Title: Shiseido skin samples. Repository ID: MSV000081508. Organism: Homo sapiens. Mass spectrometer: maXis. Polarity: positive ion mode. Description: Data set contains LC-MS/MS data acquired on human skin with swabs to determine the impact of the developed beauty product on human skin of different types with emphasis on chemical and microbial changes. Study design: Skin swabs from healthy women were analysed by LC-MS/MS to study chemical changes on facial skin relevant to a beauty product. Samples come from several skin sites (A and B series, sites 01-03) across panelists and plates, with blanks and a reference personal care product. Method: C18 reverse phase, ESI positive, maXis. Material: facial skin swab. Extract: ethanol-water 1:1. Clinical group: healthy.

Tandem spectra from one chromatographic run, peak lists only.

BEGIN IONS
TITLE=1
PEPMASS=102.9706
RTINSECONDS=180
84.9599 100
88.0223 54
97.0285 39
102.9720 26
84.9894 9
END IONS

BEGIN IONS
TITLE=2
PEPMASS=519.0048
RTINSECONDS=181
507.5022 100
516.4973 46
498.5000 33
175.9892 27
404.4866 19
503.2074 17
368.4423 16
507.9899 15
401.7267 15
337.8771 15
END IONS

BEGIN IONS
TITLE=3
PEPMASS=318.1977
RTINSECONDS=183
299.9025 100
133.0871 69
300.9254 67
89.0598 62
241.0466 51
196.9126 51
306.1079 47
205.9180 43
249.0861 43
116.9838 42
END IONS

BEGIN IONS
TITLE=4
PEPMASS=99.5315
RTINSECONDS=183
88.0238 100
97.0283 54
84.9573 16
90.9941 3
END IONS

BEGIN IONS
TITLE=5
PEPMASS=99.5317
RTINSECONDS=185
88.0234 100
97.0277 84
87.0029 23
79.0163 22
END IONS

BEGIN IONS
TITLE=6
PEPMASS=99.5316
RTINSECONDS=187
79.0182 100
97.0292 64
88.0225 47
89.0278 43
88.0599 36
97.9315 22
80.9926 19
END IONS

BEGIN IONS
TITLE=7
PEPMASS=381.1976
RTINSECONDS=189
381.1971 100
133.0879 9
233.0701 8
373.2171 8
277.0927 6
359.1882 6
89.0593 5
227.1034 4
284.1404 4
240.1137 3
END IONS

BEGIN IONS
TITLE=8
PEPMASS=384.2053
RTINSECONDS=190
384.2033 100
382.2021 8
381.6997 7
89.0592 6
373.2059 3
315.8536 3
276.1486 3
356.9065 3
97.0279 3
367.0971 3
END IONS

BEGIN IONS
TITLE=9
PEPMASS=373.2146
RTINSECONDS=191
133.0865 100
89.0590 58
277.1916 41
232.1237 39
315.8467 37
338.8686 37
239.0257 36
283.8174 34
299.0514 31
326.2009 31
END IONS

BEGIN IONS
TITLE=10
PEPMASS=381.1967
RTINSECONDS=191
381.1964 100
350.8850 18
373.1968 18
365.1096 18
133.0877 18
310.0834 18
265.1056 17
368.8754 17
370.8729 16
328.1610 16
END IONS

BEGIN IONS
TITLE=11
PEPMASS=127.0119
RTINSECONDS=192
118.0054 100
105.0232 83
84.9579 66
114.0040 15
END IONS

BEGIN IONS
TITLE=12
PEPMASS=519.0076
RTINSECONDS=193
507.5054 100
508.0035 31
498.4937 26
451.4881 17
480.5135 15
419.3486 14
415.8457 14
210.9243 13
266.8642 13
356.3718 13
END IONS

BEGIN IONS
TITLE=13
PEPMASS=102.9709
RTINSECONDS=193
84.9597 100
102.9705 59
85.9628 37
79.0177 28
88.0206 27
82.0155 25
97.0258 16
89.9908 4
END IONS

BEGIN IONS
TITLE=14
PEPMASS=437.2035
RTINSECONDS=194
414.2011 100
233.0675 32
207.0547 32
277.0941 29
251.0801 29
414.6979 25
403.2047 25
189.0419 19
303.1188 18
428.8446 16
END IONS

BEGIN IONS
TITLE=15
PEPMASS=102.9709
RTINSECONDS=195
84.9605 100
97.0276 63
88.0235 58
102.9683 33
91.0274 18
90.0209 18
98.9831 3
END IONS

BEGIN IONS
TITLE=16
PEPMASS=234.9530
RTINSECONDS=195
234.9512 100
216.9434 21
198.9371 20
200.9270 12
225.0598 12
218.9546 10
224.9111 9
213.1322 8
179.9386 8
207.0556 6
END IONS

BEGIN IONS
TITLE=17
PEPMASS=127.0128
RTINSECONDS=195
99.0022 100
127.0133 54
80.9857 22
86.9575 16
120.9779 13
89.9836 12
86.1188 6
86.0230 5
END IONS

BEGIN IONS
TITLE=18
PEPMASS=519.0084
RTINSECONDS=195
507.4988 100
498.4893 47
448.1519 23
453.9348 22
502.8048 21
346.8106 21
448.0951 21
510.0037 21
517.3612 20
498.5823 20
END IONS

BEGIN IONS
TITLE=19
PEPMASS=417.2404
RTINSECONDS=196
133.0861 100
89.0596 96
166.0917 42
177.1144 30
210.1172 27
276.1539 20
309.1901 18
188.1028 15
417.2455 14
327.2068 13
END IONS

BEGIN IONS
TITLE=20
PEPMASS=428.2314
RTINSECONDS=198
428.2309 100
133.0852 62
89.0598 29
177.1140 24
164.1039 13
425.7224 13
102.0682 9
405.8684 9
399.8128 8
210.1190 8
END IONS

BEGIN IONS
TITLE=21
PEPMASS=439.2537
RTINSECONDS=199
133.0862 100
89.0599 86
177.1116 82
166.0900 38
188.1018 25
283.1741 25
144.0760 21
210.1163 20
232.1309 16
221.1439 14
END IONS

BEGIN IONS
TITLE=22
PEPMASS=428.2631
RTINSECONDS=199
133.0862 100
89.0601 75
177.1122 49
221.1366 16
199.1252 15
124.0789 14
243.1496 11
134.0886 10
107.0707 10
265.1595 6
END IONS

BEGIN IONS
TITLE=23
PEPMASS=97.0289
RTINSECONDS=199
79.0006 100
END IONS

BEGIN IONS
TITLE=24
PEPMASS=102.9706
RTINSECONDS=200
84.9596 100
79.0183 74
88.0229 54
102.9697 51
97.0263 34
100.0329 33
END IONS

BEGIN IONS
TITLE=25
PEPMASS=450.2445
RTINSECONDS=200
450.2432 100
133.0869 20
89.0594 12
447.7354 11
177.1123 9
448.2447 7
439.2479 4
221.1382 3
439.7478 3
447.2273 3
END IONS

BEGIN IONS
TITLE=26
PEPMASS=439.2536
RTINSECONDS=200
133.0864 100
305.1564 76
177.1137 67
366.1215 50
283.1747 47
89.0611 44
90.0618 38
327.2096 36
263.1061 36
166.0941 36
END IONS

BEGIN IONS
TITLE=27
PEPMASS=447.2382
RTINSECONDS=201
447.2380 100
133.0856 91
89.0596 61
271.9233 58
221.1358 35
439.2405 33
233.0767 24
369.8193 23
89.0942 21
371.2216 20
END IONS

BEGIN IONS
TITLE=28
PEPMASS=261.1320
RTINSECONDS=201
261.1315 100
207.0529 14
241.9433 7
204.9214 6
157.0475 6
238.1268 5
248.9431 5
243.9159 5
230.9237 4
227.1240 4
END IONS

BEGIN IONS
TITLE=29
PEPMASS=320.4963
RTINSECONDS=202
233.0731 100
251.0817 78
223.9263 72
241.1389 53
252.0816 52
232.9342 51
196.0871 49
188.9112 44
189.0423 41
277.0916 41
END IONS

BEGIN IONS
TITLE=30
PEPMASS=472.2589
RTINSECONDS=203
472.2563 100
133.0875 25
177.1114 15
89.0599 15
469.2476 7
469.7552 7
221.1383 6
470.2589 4
134.0887 3
283.1700 3
END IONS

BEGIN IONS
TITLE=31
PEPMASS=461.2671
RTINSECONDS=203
133.0852 100
89.0591 62
177.1135 54
166.0890 35
210.1152 30
432.1933 28
435.2354 26
434.8281 25
243.1570 22
461.2703 21
END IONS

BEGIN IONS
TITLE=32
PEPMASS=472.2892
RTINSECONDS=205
133.0860 100
177.1126 80
89.0608 41
221.1404 15
155.0977 15
243.1526 15
134.0891 10
239.1481 10
265.1581 8
327.2014 8
END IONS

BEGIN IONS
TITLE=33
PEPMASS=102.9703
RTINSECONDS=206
84.9602 100
102.9689 23
90.5247 2
END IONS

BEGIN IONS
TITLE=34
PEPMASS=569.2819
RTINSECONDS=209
546.2802 100
546.7842 84
233.0693 46
277.0936 31
535.2869 26
535.7909 25
538.2961 24
251.0809 20
502.2559 19
547.2812 18
END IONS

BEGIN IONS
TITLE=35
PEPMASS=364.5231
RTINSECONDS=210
277.0954 100
207.0551 91
189.0444 79
89.0594 64
177.1133 51
251.0803 49
133.0878 40
233.0709 40
328.1672 35
321.8649 34
END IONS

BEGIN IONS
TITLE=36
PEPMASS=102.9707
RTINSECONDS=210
84.9589 100
102.9701 56
88.0252 18
86.2206 5
END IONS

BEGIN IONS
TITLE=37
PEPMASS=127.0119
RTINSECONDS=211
117.0112 100
END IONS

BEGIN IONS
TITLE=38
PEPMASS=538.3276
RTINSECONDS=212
177.1110 100
133.0859 95
89.0602 52
221.1370 25
178.1151 15
199.1247 12
327.2025 11
239.1481 11
283.1788 9
155.0963 9
END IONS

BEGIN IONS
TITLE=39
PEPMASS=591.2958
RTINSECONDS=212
568.2892 100
569.2921 31
560.3086 25
233.0713 25
568.8000 20
277.0943 16
251.0797 15
524.2617 14
557.7970 13
557.2957 11
END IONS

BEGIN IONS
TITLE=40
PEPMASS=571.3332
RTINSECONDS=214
177.1143 100
133.0856 69
89.0613 58
221.1400 34
166.0908 24
283.1805 20
232.1297 19
349.1810 16
571.3381 16
254.1397 14
END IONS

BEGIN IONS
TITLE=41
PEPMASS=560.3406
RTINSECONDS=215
133.0871 100
177.1111 57
89.0612 52
87.0464 31
179.1179 19
327.2072 18
175.0967 18
487.8049 17
283.1837 17
221.1367 17
END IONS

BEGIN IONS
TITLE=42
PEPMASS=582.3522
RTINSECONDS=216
133.0866 100
177.1111 66
89.0601 52
221.1376 29
199.1260 17
327.2098 12
134.0911 10
567.7838 10
283.1772 10
566.7906 10
END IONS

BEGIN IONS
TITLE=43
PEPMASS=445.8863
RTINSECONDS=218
430.8847 100
428.8744 38
277.0944 35
251.0805 29
207.0527 28
431.2187 27
423.2202 26
189.0438 21
428.8418 20
431.8781 19
END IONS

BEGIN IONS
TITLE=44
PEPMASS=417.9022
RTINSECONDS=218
133.0851 100
177.1116 86
89.0602 76
221.1371 36
205.0879 28
254.1506 25
277.1010 23
232.1322 22
233.0717 22
401.1567 21
END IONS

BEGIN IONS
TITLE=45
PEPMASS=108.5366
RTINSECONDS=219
87.0030 100
90.9464 45
END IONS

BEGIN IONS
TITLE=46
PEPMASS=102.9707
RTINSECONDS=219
84.9601 100
88.0201 24
102.9702 18
97.0288 17
END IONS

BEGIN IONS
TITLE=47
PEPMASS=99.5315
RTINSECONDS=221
88.0224 100
97.0282 30
79.0180 22
98.0309 13
87.0054 12
END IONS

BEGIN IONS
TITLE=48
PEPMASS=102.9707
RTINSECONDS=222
84.9612 100
102.9705 45
88.0235 28
100.0322 18
79.0173 17
97.0257 4
END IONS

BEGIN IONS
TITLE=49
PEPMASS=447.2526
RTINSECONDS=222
133.0867 100
177.1138 86
89.0602 60
283.1760 30
327.2026 23
142.0941 22
87.0409 21
221.1386 20
131.0737 20
155.0977 20
END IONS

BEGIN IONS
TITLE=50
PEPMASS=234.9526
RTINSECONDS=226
234.9498 100
216.9502 48
198.9280 46
193.9306 34
157.9286 25
215.9481 25
117.0686 22
167.0892 20
221.9201 19
170.9562 18
END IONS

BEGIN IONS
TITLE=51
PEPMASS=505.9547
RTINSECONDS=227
133.0870 100
89.0598 59
177.1113 53
175.0954 27
166.0885 19
144.0759 19
221.1384 17
188.1014 17
232.1247 15
283.1713 14
END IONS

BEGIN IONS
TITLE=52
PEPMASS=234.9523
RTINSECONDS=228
234.9528 100
216.9438 53
198.9326 16
219.0622 14
199.9369 13
220.9753 13
183.9512 10
165.0424 10
193.9459 10
143.0032 8
END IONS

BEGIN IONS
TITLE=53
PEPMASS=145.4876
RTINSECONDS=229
133.9782 100
97.9582 85
142.9829 81
124.9738 64
134.9779 34
99.0019 33
84.9576 29
104.0371 29
86.9587 26
121.9579 21
END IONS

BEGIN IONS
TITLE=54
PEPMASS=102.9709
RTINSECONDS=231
84.9608 100
88.0229 70
97.0288 49
87.9574 22
79.0161 20
84.9821 19
102.9686 13
85.0483 8
END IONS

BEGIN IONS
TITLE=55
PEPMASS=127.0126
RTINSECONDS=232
98.9964 100
84.9622 62
108.1238 24
END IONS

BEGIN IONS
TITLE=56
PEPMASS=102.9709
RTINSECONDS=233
88.0236 100
84.9586 90
102.9703 86
97.0273 27
80.0148 16
89.0179 15
79.0169 8
END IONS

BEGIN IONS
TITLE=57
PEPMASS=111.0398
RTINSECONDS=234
88.0231 100
97.0279 48
87.0034 43
79.0190 38
74.9748 23
96.0081 20
END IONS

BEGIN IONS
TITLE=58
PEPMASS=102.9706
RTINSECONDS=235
84.9617 100
97.0297 49
102.9700 19
94.9930 17
END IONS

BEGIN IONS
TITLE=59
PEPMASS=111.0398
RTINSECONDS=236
97.0272 100
88.0287 80
74.9787 54
99.0145 48
108.0135 38
101.0997 34
87.0017 33
98.8686 15
78.9244 6
END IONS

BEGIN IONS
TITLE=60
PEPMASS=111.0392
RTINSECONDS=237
88.0234 100
97.0295 52
96.0100 24
100.0334 22
99.0113 16
91.0253 15
79.0164 13
109.0397 9
87.0027 7
105.0137 7
END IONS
